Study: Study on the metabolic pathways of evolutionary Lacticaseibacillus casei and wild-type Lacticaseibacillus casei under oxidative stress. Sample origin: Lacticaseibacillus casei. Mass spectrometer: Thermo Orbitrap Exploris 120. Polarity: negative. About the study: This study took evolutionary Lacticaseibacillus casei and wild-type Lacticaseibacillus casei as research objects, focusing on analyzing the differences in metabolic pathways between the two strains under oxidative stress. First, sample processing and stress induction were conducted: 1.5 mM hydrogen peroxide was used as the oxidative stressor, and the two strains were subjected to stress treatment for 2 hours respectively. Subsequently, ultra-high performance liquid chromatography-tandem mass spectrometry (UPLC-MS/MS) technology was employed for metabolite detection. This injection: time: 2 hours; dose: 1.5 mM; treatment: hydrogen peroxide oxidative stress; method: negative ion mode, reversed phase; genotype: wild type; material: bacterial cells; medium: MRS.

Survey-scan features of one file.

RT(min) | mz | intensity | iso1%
7.36 | 636.721 | 6.1e5 | 16
7.37 | 130.940 | 7.9e5 | -
7.37 | 298.865 | 4.7e5 | -
7.37 | 368.780 | 1.2e6 | 21
7.37 | 220.849 | 7.3e5 | -
7.37 | 362.875 | 5.9e5 | 30
7.37 | 189.932 | 5.1e5 | -
7.38 | 174.864 | 3.0e6 | -
7.38 | 176.859 | 1.2e6 | -
7.38 | 711.400 | 7.5e5 | 52
7.38 | 710.393 | 5.0e5 | 72
7.38 | 189.851 | 4.3e5 | -
7.38 | 118.927 | 1.9e6 | -
7.39 | 231.932 | 2.0e6 | -
7.39 | 87.009 | 1.1e6 | -
7.39 | 923.506 | 1.0e6 | 52
7.39 | 700.323 | 9.6e5 | 64
7.39 | 709.328 | 4.7e5 | 94
7.39 | 320.775 | 4.4e5 | -
7.40 | 322.887 | 1.6e6 | -
7.40 | 297.153 | 1.3e6 | -
7.40 | 118.933 | 9.2e5 | -
7.40 | 348.812 | 7.3e5 | -
7.40 | 324.882 | 6.8e5 | -
7.40 | 187.942 | 5.0e5 | -
7.40 | 132.923 | 8.9e5 | -
7.41 | 304.914 | 1.1e6 | -
7.41 | 146.961 | 8.5e5 | -
7.41 | 200.881 | 5.8e5 | -
7.41 | 247.886 | 4.4e5 | -
7.42 | 101.024 | 9.1e5 | -
7.42 | 164.927 | 7.1e5 | -
7.43 | 170.833 | 1.4e6 | -
7.43 | 318.817 | 1.3e6 | 26
7.43 | 300.806 | 8.6e5 | -
7.43 | 236.858 | 5.7e5 | -
7.43 | 172.830 | 9.4e5 | -
7.43 | 168.836 | 9.3e5 | -
7.43 | 207.837 | 5.8e5 | -
7.43 | 132.900 | 5.0e5 | -
7.44 | 75.009 | 1.7e6 | -
7.44 | 135.895 | 1.0e6 | 11
7.44 | 208.825 | 8.8e5 | -
7.44 | 155.866 | 7.4e5 | -
7.44 | 205.840 | 5.7e5 | -
7.44 | 210.821 | 4.6e5 | -
7.45 | 115.921 | 3.2e6 | -
7.45 | 136.892 | 2.7e6 | -
7.45 | 153.869 | 1.1e6 | -
7.45 | 255.791 | 6.6e5 | -
7.45 | 308.750 | 5.6e5 | -
7.45 | 200.852 | 4.7e5 | -
7.45 | 169.834 | 4.5e5 | -
7.45 | 390.747 | 4.2e5 | -
7.46 | 301.728 | 4.8e5 | -
7.46 | 241.793 | 1.3e6 | -
7.46 | 253.794 | 1.1e6 | -
7.46 | 128.035 | 9.1e5 | -
7.46 | 243.790 | 7.5e5 | -
7.46 | 281.764 | 7.0e5 | 20
7.46 | 342.719 | 6.2e5 | -
7.46 | 293.741 | 4.7e5 | -
7.47 | 277.770 | 2.2e6 | 16
7.47 | 199.851 | 1.5e6 | -
7.47 | 441.644 | 8.6e5 | 39
7.47 | 218.853 | 2.5e6 | 6
7.47 | 145.924 | 1.9e6 | -
7.47 | 235.820 | 1.8e6 | -
7.47 | 87.009 | 1.4e6 | -
7.47 | 256.846 | 1.4e6 | -
7.47 | 257.857 | 7.5e5 | -
7.47 | 237.817 | 6.4e5 | -
7.47 | 238.836 | 5.7e5 | -
7.47 | 236.817 | 2.9e6 | -
7.47 | 299.776 | 1.5e6 | 32
7.47 | 343.716 | 1.3e6 | 27
7.47 | 201.859 | 1.0e6 | -
7.47 | 161.914 | 7.5e5 | -
7.47 | 244.849 | 5.4e5 | -
7.47 | 397.707 | 4.7e5 | -
7.47 | 116.035 | 4.3e5 | -
7.48 | 399.701 | 2.2e6 | 42
7.48 | 341.719 | 2.1e6 | -
7.48 | 416.704 | 1.7e6 | 37
7.48 | 314.784 | 9.6e5 | -
7.48 | 232.825 | 7.7e5 | -
7.48 | 338.761 | 6.6e5 | -
7.48 | 88.004 | 5.6e5 | -
7.48 | 414.709 | 4.6e5 | -
7.48 | 261.851 | 1.2e6 | -
7.48 | 198.864 | 4.8e5 | -
7.48 | 438.686 | 4.7e5 | -
7.49 | 96.970 | 8.9e5 | -
7.49 | 135.971 | 4.2e5 | -
7.50 | 75.009 | 1.9e6 | -
7.50 | 162.982 | 8.8e5 | -
7.51 | 87.009 | 1.6e6 | -
7.51 | 75.009 | 2.1e6 | -
7.52 | 129.056 | 4.5e5 | -
7.54 | 101.024 | 1.4e6 | -
7.54 | 87.009 | 1.7e6 | -
7.55 | 257.819 | 4.6e5 | -
7.55 | 255.822 | 4.4e5 | -
7.56 | 91.004 | 1.1e6 | -
7.56 | 163.897 | 6.8e5 | -
7.58 | 113.025 | 5.3e5 | -
7.58 | 87.009 | 1.9e6 | -
7.59 | 112.986 | 2.1e6 | -
7.59 | 91.004 | 1.1e6 | -
7.60 | 75.009 | 2.2e6 | -
7.60 | 117.019 | 7.8e5 | -
7.60 | 129.019 | 6.5e5 | -
7.60 | 127.870 | 4.3e5 | -
7.60 | 87.009 | 1.9e6 | -
7.60 | 129.056 | 5.2e5 | -
7.61 | 119.908 | 6.7e5 | -
7.62 | 91.004 | 1.2e6 | -
7.62 | 129.936 | 5.5e5 | -
7.62 | 129.019 | 7.5e5 | -
7.62 | 119.908 | 6.1e5 | -
7.63 | 101.934 | 4.8e5 | -
7.64 | 173.926 | 6.0e5 | -
7.65 | 117.019 | 7.7e5 | -
7.65 | 96.960 | 5.8e5 | -
7.65 | 101.024 | 1.6e6 | -
7.66 | 131.035 | 4.2e5 | -
7.68 | 75.009 | 2.4e6 | -
7.68 | 129.056 | 5.4e5 | -
7.69 | 96.960 | 7.1e5 | -
7.69 | 87.009 | 2.1e6 | -
7.71 | 117.019 | 7.8e5 | -
7.71 | 119.908 | 5.3e5 | -
7.72 | 131.035 | 4.2e5 | -
7.72 | 75.009 | 2.5e6 | -
7.72 | 87.009 | 2.3e6 | -
7.72 | 91.004 | 1.2e6 | -
7.72 | 129.019 | 6.8e5 | -
7.74 | 125.873 | 1.3e6 | -
7.75 | 117.929 | 1.2e6 | -
7.75 | 88.004 | 4.5e5 | -
7.77 | 145.931 | 1.8e6 | -
7.77 | 91.004 | 1.1e6 | 4
7.78 | 117.929 | 1.1e6 | -
7.79 | 129.056 | 6.0e5 | -
7.80 | 96.960 | 1.3e6 | -
7.81 | 87.009 | 2.4e6 | -
7.81 | 131.035 | 4.7e5 | -
7.82 | 129.019 | 5.9e5 | -
7.82 | 87.009 | 2.5e6 | -
7.82 | 96.960 | 1.4e6 | -
7.83 | 114.934 | 4.4e5 | -
7.83 | 125.873 | 1.5e6 | -
7.86 | 127.870 | 9.0e5 | -
7.89 | 87.009 | 2.8e6 | -
7.89 | 91.004 | 1.2e6 | -
7.89 | 129.019 | 5.6e5 | -
7.92 | 127.870 | 9.0e5 | -
7.92 | 129.019 | 5.8e5 | -
7.93 | 90.028 | 5.5e5 | -
7.93 | 131.035 | 4.5e5 | -
7.94 | 75.009 | 2.7e6 | -
7.94 | 91.004 | 1.2e6 | -
7.98 | 88.988 | 7.9e5 | -
7.98 | 129.019 | 5.6e5 | -
7.99 | 91.004 | 1.2e6 | -
